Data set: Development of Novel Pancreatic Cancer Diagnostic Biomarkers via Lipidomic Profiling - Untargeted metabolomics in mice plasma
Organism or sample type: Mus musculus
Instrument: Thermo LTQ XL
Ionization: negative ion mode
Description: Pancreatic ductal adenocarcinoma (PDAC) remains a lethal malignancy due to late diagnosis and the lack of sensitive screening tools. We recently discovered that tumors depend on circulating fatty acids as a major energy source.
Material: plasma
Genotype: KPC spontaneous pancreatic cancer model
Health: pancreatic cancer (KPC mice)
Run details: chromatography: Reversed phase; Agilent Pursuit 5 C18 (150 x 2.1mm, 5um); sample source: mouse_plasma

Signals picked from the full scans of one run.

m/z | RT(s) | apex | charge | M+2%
285.2 | 265 | 1.1e5 | - | -
191.0 | 265 | 3.3e5 | - | -
745.6 | 265 | 1.9e5 | - | -
669.6 | 266 | 2.8e5 | 1 | -
659.5 | 266 | 2.1e5 | - | -
303.2 | 267 | 3.2e5 | - | -
113.0 | 269 | 3.4e5 | - | -
363.2 | 269 | 1.7e6 | - | -
349.3 | 269 | 1.4e6 | - | -
351.3 | 269 | 4.3e5 | - | -
363.2 | 271 | 4.3e6 | 1 | -
347.2 | 271 | 1.0e6 | 1 | -
299.3 | 271 | 3.4e5 | - | -
327.3 | 271 | 3.4e5 | - | -
279.2 | 272 | 1.6e6 | 1 | -
389.2 | 272 | 2.5e5 | - | -
568.4 | 272 | 1.3e6 | 1 | -
461.3 | 272 | 8.1e5 | 1 | -
326.3 | 272 | 6.1e5 | - | -
282.2 | 272 | 3.3e5 | - | -
405.3 | 272 | 2.8e5 | - | -
480.3 | 273 | 1.1e6 | 1 | -
374.2 | 273 | 7.4e5 | 1 | -
283.3 | 273 | 1.5e5 | - | -
239.2 | 273 | 1.4e5 | - | -
205.0 | 275 | 3.0e5 | - | -
173.0 | 276 | 1.8e5 | - | -
508.3 | 276 | 8.3e4 | - | -
465.3 | 277 | 8.5e4 | - | -
330.2 | 278 | 2.1e5 | - | -
169.0 | 280 | 1.2e5 | - | -
461.3 | 281 | 3.1e6 | 1 | 4
326.3 | 281 | 2.4e6 | 1 | -
299.3 | 282 | 2.4e5 | - | -
377.3 | 284 | 3.8e5 | - | -
113.0 | 284 | 3.2e5 | - | -
459.3 | 284 | 2.4e5 | - | -
255.2 | 286 | 3.8e5 | - | -
339.2 | 286 | 2.3e5 | - | -
365.2 | 286 | 2.2e5 | - | -
475.3 | 287 | 1.6e7 | 1 | 4
340.3 | 287 | 1.3e7 | 1 | 2
296.3 | 287 | 6.3e6 | 1 | -
431.3 | 287 | 3.3e5 | - | -
281.2 | 289 | 3.5e5 | - | -
355.3 | 290 | 2.7e5 | - | -
857.5 | 290 | 6.5e5 | 1 | -
327.3 | 290 | 2.8e5 | - | -
404.3 | 291 | 4.1e5 | - | -
341.3 | 291 | 4.0e5 | - | -
539.3 | 291 | 3.8e5 | - | -
355.3 | 291 | 3.4e5 | - | -
465.3 | 291 | 8.8e5 | 1 | -
833.5 | 291 | 5.2e5 | 1 | -
883.5 | 291 | 4.3e5 | 1 | -
115.6 | 291 | 3.1e5 | - | -
115.6 | 291 | 2.9e5 | - | -
146.3 | 291 | 2.6e5 | - | -
77.4 | 291 | 2.2e5 | - | -
93.6 | 291 | 2.0e5 | - | -
369.3 | 295 | 2.6e5 | - | -
383.3 | 295 | 2.2e5 | - | -
859.5 | 295 | 2.0e5 | - | -
283.0 | 295 | 1.5e5 | - | -
394.3 | 295 | 1.8e5 | - | -
313.3 | 295 | 1.1e5 | - | -
169.0 | 296 | 1.4e5 | - | -
411.3 | 299 | 1.2e6 | 1 | -
309.2 | 299 | 4.5e5 | - | -
413.3 | 299 | 3.9e5 | - | -
391.3 | 299 | 8.9e6 | 1 | 4
377.3 | 299 | 2.6e6 | 1 | -
375.3 | 299 | 1.2e6 | 1 | -
379.3 | 299 | 8.5e5 | - | -
427.3 | 299 | 6.6e5 | - | -
431.3 | 299 | 2.9e5 | - | -
354.3 | 300 | 1.1e6 | - | -
489.3 | 301 | 1.6e6 | 1 | -
310.3 | 301 | 5.2e5 | - | -
205.0 | 302 | 2.4e5 | - | -
551.4 | 303 | 2.3e5 | - | -
369.3 | 303 | 1.2e5 | - | -
402.3 | 303 | 4.8e5 | 1 | -
873.5 | 303 | 1.5e5 | - | -
417.3 | 304 | 4.9e5 | - | -
169.0 | 305 | 1.3e5 | - | -
849.5 | 307 | 1.8e5 | - | -
146.2 | 310 | 2.2e5 | - | -
885.5 | 310 | 1.5e6 | 1 | 15
115.6 | 310 | 3.5e5 | - | -
146.3 | 310 | 3.1e5 | - | -
115.6 | 310 | 2.6e5 | - | -
93.6 | 310 | 2.3e5 | - | -
77.4 | 310 | 2.3e5 | - | -
77.4 | 310 | 2.2e5 | - | -
875.5 | 310 | 2.2e5 | - | -
77.3 | 310 | 2.0e5 | - | -
93.6 | 310 | 1.9e5 | - | -
106.2 | 310 | 1.9e5 | - | -
489.3 | 311 | 2.0e6 | 1 | -
354.3 | 311 | 1.2e6 | 1 | -
465.3 | 311 | 4.6e5 | - | -
861.5 | 311 | 2.7e5 | - | -
115.6 | 313 | 2.6e5 | - | -
503.3 | 316 | 1.0e7 | 1 | 4
369.3 | 316 | 2.1e6 | 1 | -
459.3 | 316 | 1.6e5 | - | -
368.3 | 317 | 8.6e6 | 1 | 2
324.3 | 317 | 3.6e6 | 1 | -
337.3 | 319 | 1.8e5 | - | -
857.5 | 319 | 2.3e5 | - | -
402.3 | 320 | 4.6e5 | - | -
115.6 | 320 | 2.8e5 | - | -
465.3 | 321 | 4.1e5 | - | -
367.2 | 321 | 3.2e5 | - | -
311.2 | 321 | 1.3e5 | - | -
353.3 | 321 | 3.2e5 | - | -
370.3 | 321 | 2.6e5 | - | -
397.4 | 321 | 2.5e5 | - | -
77.4 | 321 | 1.8e5 | - | -
887.6 | 321 | 1.6e5 | - | -
393.3 | 322 | 2.4e5 | - | -
355.3 | 322 | 2.6e5 | - | -
383.3 | 322 | 2.6e5 | - | -
247.1 | 323 | 1.8e5 | - | -
341.3 | 323 | 1.3e5 | - | -
411.4 | 323 | 1.8e5 | - | -
377.3 | 323 | 1.2e5 | - | -
321.3 | 325 | 2.0e5 | - | -
473.3 | 326 | 2.6e5 | - | -
338.3 | 326 | 2.4e5 | - | -
369.3 | 327 | 3.1e5 | - | -
77.4 | 327 | 1.4e5 | - | -
106.2 | 327 | 1.3e5 | - | -
386.3 | 328 | 1.8e5 | - | -
901.5 | 328 | 3.8e5 | 1 | -
877.5 | 329 | 2.5e5 | - | -
503.3 | 329 | 1.3e6 | 1 | -
368.3 | 330 | 8.6e5 | - | -
459.3 | 330 | 2.9e5 | - | -
419.3 | 331 | 8.8e6 | 1 | 4
439.3 | 331 | 2.0e6 | 1 | -
455.3 | 331 | 1.2e6 | 1 | -
403.3 | 331 | 1.1e6 | 1 | -
337.3 | 331 | 6.9e5 | - | -
441.3 | 331 | 7.4e5 | - | -
457.3 | 331 | 4.6e5 | - | -
487.3 | 332 | 4.4e5 | - | -
579.4 | 333 | 2.7e5 | - | -
352.3 | 333 | 3.8e5 | - | -
386.3 | 334 | 1.9e5 | - | -
169.0 | 335 | 1.4e5 | - | -
521.3 | 335 | 1.3e5 | - | -
449.3 | 336 | 2.2e5 | - | -
411.4 | 337 | 1.0e5 | - | -
445.3 | 339 | 2.4e6 | 1 | 5
481.3 | 339 | 2.5e5 | - | -
483.3 | 339 | 8.9e4 | - | -
369.3 | 339 | 1.1e5 | - | -
433.3 | 340 | 1.9e5 | - | -
146.2 | 340 | 1.0e5 | - | -
77.3 | 340 | 7.7e4 | - | -
439.4 | 340 | 6.8e4 | - | -
402.3 | 341 | 1.4e5 | - | -
433.3 | 342 | 3.9e5 | 1 | -
469.3 | 342 | 1.1e5 | - | -
425.4 | 342 | 8.6e4 | - | -
686.5 | 342 | 7.9e4 | - | -
676.5 | 342 | 8.3e4 | - | -
885.5 | 344 | 1.4e5 | 1 | -
383.4 | 344 | 1.3e5 | - | -
397.4 | 344 | 1.1e5 | - | -
419.3 | 344 | 1.1e5 | - | -
439.4 | 345 | 6.5e4 | - | -
355.3 | 345 | 6.6e4 | - | -
352.3 | 346 | 1.9e6 | 1 | -
487.3 | 346 | 1.3e6 | 1 | -
115.5 | 347 | 8.3e4 | - | -
338.3 | 348 | 1.9e6 | 1 | -
473.3 | 348 | 1.2e6 | 1 | -
531.4 | 349 | 1.9e5 | - | -
396.3 | 349 | 1.4e5 | - | -
324.3 | 350 | 5.9e4 | - | -
439.4 | 354 | 6.3e4 | - | -
250.1 | 354 | 5.1e4 | - | -
115.6 | 355 | 5.8e4 | - | -
77.4 | 355 | 4.9e4 | - | -
77.3 | 355 | 4.8e4 | - | -
398.3 | 356 | 2.7e5 | 1 | -
719.6 | 356 | 2.3e5 | - | -
533.3 | 356 | 1.6e5 | - | -
285.2 | 356 | 5.5e4 | - | -
730.6 | 356 | 8.7e4 | - | -
721.6 | 356 | 6.5e4 | - | -
729.6 | 358 | 1.7e5 | - | -
720.6 | 358 | 1.1e5 | - | -
115.5 | 359 | 6.4e4 | - | -
699.6 | 359 | 1.1e5 | - | -
113.0 | 360 | 2.0e5 | - | -
215.0 | 360 | 8.3e4 | - | -
249.0 | 360 | 7.0e4 | - | -
709.6 | 360 | 6.2e4 | - | -
257.2 | 360 | 5.4e4 | - | -
271.2 | 360 | 5.2e4 | - | -
243.2 | 360 | 4.6e4 | - | -
139.0 | 360 | 5.5e4 | - | -
181.0 | 360 | 4.2e4 | - | -
366.3 | 362 | 3.4e5 | 1 | -
501.3 | 362 | 2.9e5 | 1 | -
414.3 | 364 | 2.9e5 | 1 | -
370.3 | 364 | 9.7e4 | - | -
550.4 | 364 | 6.0e4 | - | -
643.6 | 365 | 2.4e5 | 1 | 27
653.6 | 365 | 1.9e5 | 1 | -
607.4 | 368 | 5.2e4 | - | -
515.4 | 370 | 6.4e5 | 1 | -
533.3 | 370 | 3.2e5 | 1 | -
380.4 | 370 | 8.7e5 | 1 | -
398.3 | 370 | 5.2e5 | 1 | -
414.3 | 371 | 3.9e5 | 1 | -
549.3 | 371 | 2.3e5 | 1 | -
370.3 | 371 | 1.3e5 | - | -
745.5 | 371 | 4.4e4 | - | -
173.1 | 374 | 4.8e4 | - | -
366.3 | 376 | 3.4e5 | 1 | -
824.5 | 376 | 4.5e4 | - | -
501.3 | 377 | 3.1e5 | 1 | -
243.2 | 378 | 3.7e4 | - | -
397.4 | 381 | 3.8e4 | - | -
425.4 | 381 | 3.0e4 | - | -
327.3 | 381 | 2.8e4 | - | -
157.0 | 381 | 2.9e4 | - | -
380.4 | 386 | 1.8e6 | 1 | 3
336.4 | 386 | 5.4e4 | - | -
146.2 | 386 | 4.2e4 | - | -
471.4 | 386 | 3.6e4 | - | -
93.6 | 386 | 3.0e4 | - | -
515.4 | 387 | 1.4e6 | 1 | 5
115.5 | 387 | 4.5e4 | - | -
744.6 | 388 | 1.7e5 | 1 | -
600.5 | 388 | 4.0e4 | - | -
115.6 | 388 | 3.7e4 | - | -
800.5 | 390 | 6.6e4 | 1 | -
239.1 | 391 | 2.7e4 | - | -
250.1 | 392 | 8.1e4 | - | -
850.6 | 393 | 3.6e4 | - | -
173.1 | 394 | 3.1e4 | - | -
229.2 | 394 | 2.2e4 | - | -
173.0 | 394 | 2.4e5 | - | -
257.2 | 394 | 2.4e4 | - | -
299.3 | 394 | 2.2e4 | - | -
243.2 | 395 | 2.0e4 | - | -
138.0 | 396 | 2.8e4 | - | -
826.6 | 398 | 7.0e4 | 1 | -
187.0 | 399 | 1.2e5 | - | -
175.0 | 400 | 8.3e4 | - | -
207.0 | 400 | 3.8e4 | - | -
423.3 | 400 | 3.1e4 | - | -
160.9 | 402 | 4.3e4 | - | -
193.0 | 402 | 4.1e4 | - | -
449.3 | 403 | 3.0e4 | - | -
115.6 | 404 | 3.7e4 | - | -
285.2 | 404 | 2.5e4 | - | -
313.3 | 404 | 2.4e4 | - | -
299.3 | 404 | 2.3e4 | - | -
229.2 | 404 | 2.3e4 | - | -
271.2 | 404 | 2.2e4 | - | -
411.4 | 404 | 2.2e4 | - | -
257.2 | 404 | 2.2e4 | - | -
669.6 | 404 | 2.0e4 | - | -
747.6 | 405 | 9.9e4 | 1 | -
103.0 | 411 | 1.4e5 | - | -
513.3 | 411 | 3.7e4 | - | -
539.3 | 411 | 2.2e4 | - | -
425.4 | 411 | 1.8e4 | - | -
850.6 | 412 | 5.5e4 | 1 | -
207.0 | 412 | 3.4e4 | - | -
77.4 | 412 | 1.7e4 | - | -
762.5 | 412 | 5.9e4 | 1 | -
356.3 | 415 | 2.9e4 | - | -
582.5 | 416 | 1.2e5 | 1 | -
826.6 | 419 | 6.0e4 | 1 | -
738.5 | 421 | 2.2e4 | - | -
111.0 | 423 | 4.8e4 | - | -
802.6 | 425 | 7.2e4 | 1 | -
764.5 | 428 | 1.6e4 | - | -
714.5 | 429 | 3.3e4 | 1 | -
115.6 | 430 | 1.7e4 | - | -
299.3 | 432 | 1.2e4 | - | -
171.0 | 434 | 1.8e4 | - | -
103.0 | 435 | 1.4e5 | - | -
187.0 | 436 | 1.3e5 | - | -
175.0 | 436 | 9.9e4 | - | -
207.0 | 436 | 4.4e4 | - | -
584.5 | 437 | 4.0e4 | - | -
193.0 | 438 | 6.0e4 | - | -
160.9 | 438 | 5.1e4 | - | -
521.3 | 441 | 1.3e5 | - | -
299.3 | 441 | 1.7e5 | - | -
496.3 | 441 | 1.7e5 | - | -
341.3 | 441 | 1.2e5 | - | -
439.4 | 441 | 1.2e5 | - | -
257.2 | 441 | 1.1e5 | - | -
411.4 | 441 | 1.0e5 | - | -
229.2 | 441 | 9.2e4 | - | -
369.3 | 441 | 8.8e4 | - | -
113.0 | 442 | 4.2e5 | - | -
313.3 | 442 | 1.5e5 | - | -
285.2 | 442 | 1.5e5 | - | -
271.2 | 442 | 1.4e5 | - | -
469.3 | 443 | 6.8e5 | 1 | -
495.3 | 443 | 6.4e5 | - | -
327.3 | 443 | 1.4e5 | - | -
243.2 | 443 | 1.2e5 | - | -
215.0 | 443 | 1.0e5 | - | -
383.4 | 443 | 9.8e4 | - | -
355.3 | 445 | 1.1e5 | - | -
722.5 | 445 | 9.1e5 | 1 | -
515.4 | 445 | 1.5e5 | - | -
453.4 | 445 | 1.1e5 | - | -
115.6 | 445 | 1.1e5 | - | -
77.4 | 445 | 1.0e5 | - | -
93.6 | 445 | 1.0e5 | - | -
748.5 | 446 | 1.4e5 | - | -
115.6 | 447 | 1.6e5 | - | -
146.3 | 447 | 1.3e5 | - | -
77.4 | 447 | 1.1e5 | - | -
173.0 | 449 | 3.7e5 | - | -
201.0 | 450 | 2.8e4 | - | -
201.1 | 453 | 2.3e4 | - | -
173.1 | 455 | 3.6e4 | - | -
816.6 | 457 | 4.1e4 | - | -
138.0 | 459 | 2.8e4 | - | -
778.6 | 461 | 4.7e4 | 1 | -
207.0 | 461 | 4.0e4 | - | -
804.6 | 467 | 8.3e4 | 1 | -
285.2 | 467 | 1.1e4 | - | -
175.0 | 470 | 8.5e4 | - | -
145.0 | 470 | 1.6e4 | - | -
495.3 | 472 | 1.5e4 | - | -
103.0 | 473 | 1.7e5 | - | -
115.6 | 474 | 2.0e4 | - | -
572.4 | 477 | 2.4e4 | - | -
854.6 | 478 | 5.0e4 | 1 | -
766.5 | 479 | 3.9e4 | 1 | -
153.0 | 480 | 1.9e4 | - | -
742.5 | 489 | 3.4e4 | 1 | -
207.0 | 492 | 4.1e4 | - | -
187.0 | 493 | 1.2e5 | - | -
175.0 | 493 | 9.2e4 | - | -
830.6 | 493 | 7.7e4 | 1 | -
193.0 | 494 | 3.5e4 | - | -
160.9 | 494 | 3.1e4 | - | -
115.6 | 494 | 2.2e4 | - | -
774.5 | 494 | 1.6e4 | - | -
201.0 | 495 | 2.1e4 | - | -
402.3 | 497 | 3.1e4 | - | -
239.1 | 497 | 2.9e4 | - | -
199.0 | 498 | 2.1e4 | - | -
656.6 | 499 | 2.8e4 | - | -
145.1 | 501 | 2.0e4 | - | -
157.0 | 502 | 3.4e4 | - | -
138.0 | 502 | 2.7e4 | - | -
159.0 | 502 | 1.8e4 | - | -
115.6 | 502 | 3.5e4 | - | -
155.0 | 502 | 2.6e4 | - | -
249.0 | 502 | 2.1e4 | - | -
139.0 | 503 | 2.2e4 | - | -
669.6 | 505 | 2.3e4 | - | -
271.2 | 507 | 3.1e4 | - | -
327.3 | 507 | 2.7e4 | - | -
750.5 | 508 | 4.0e4 | - | -
856.6 | 508 | 3.7e4 | - | -
193.0 | 508 | 3.1e4 | - | -
160.9 | 509 | 3.0e4 | - | -
103.0 | 509 | 2.9e4 | - | -
77.4 | 509 | 2.6e4 | - | -
299.3 | 510 | 3.0e4 | - | -
543.5 | 511 | 6.4e4 | 1 | -
115.6 | 515 | 4.9e4 | - | -
146.3 | 515 | 4.4e4 | - | -
609.6 | 515 | 4.2e4 | - | -
93.6 | 515 | 3.2e4 | - | -
201.1 | 515 | 2.9e4 | - | -
852.6 | 515 | 3.7e4 | - | -
257.2 | 518 | 3.1e4 | - | -
285.2 | 518 | 3.0e4 | - | -
187.1 | 520 | 3.2e4 | - | -
313.3 | 520 | 2.6e4 | - | -
181.0 | 520 | 4.4e4 | - | -
249.0 | 520 | 4.3e4 | - | -
139.0 | 520 | 3.0e4 | - | -
115.6 | 520 | 2.5e4 | - | -
215.1 | 528 | 2.6e4 | - | -
219.0 | 528 | 2.4e4 | - | -
844.6 | 528 | 3.3e4 | - | -
145.1 | 529 | 2.5e4 | - | -
131.1 | 532 | 2.1e4 | - | -
241.1 | 534 | 2.2e4 | - | -
806.6 | 536 | 3.2e4 | - | -
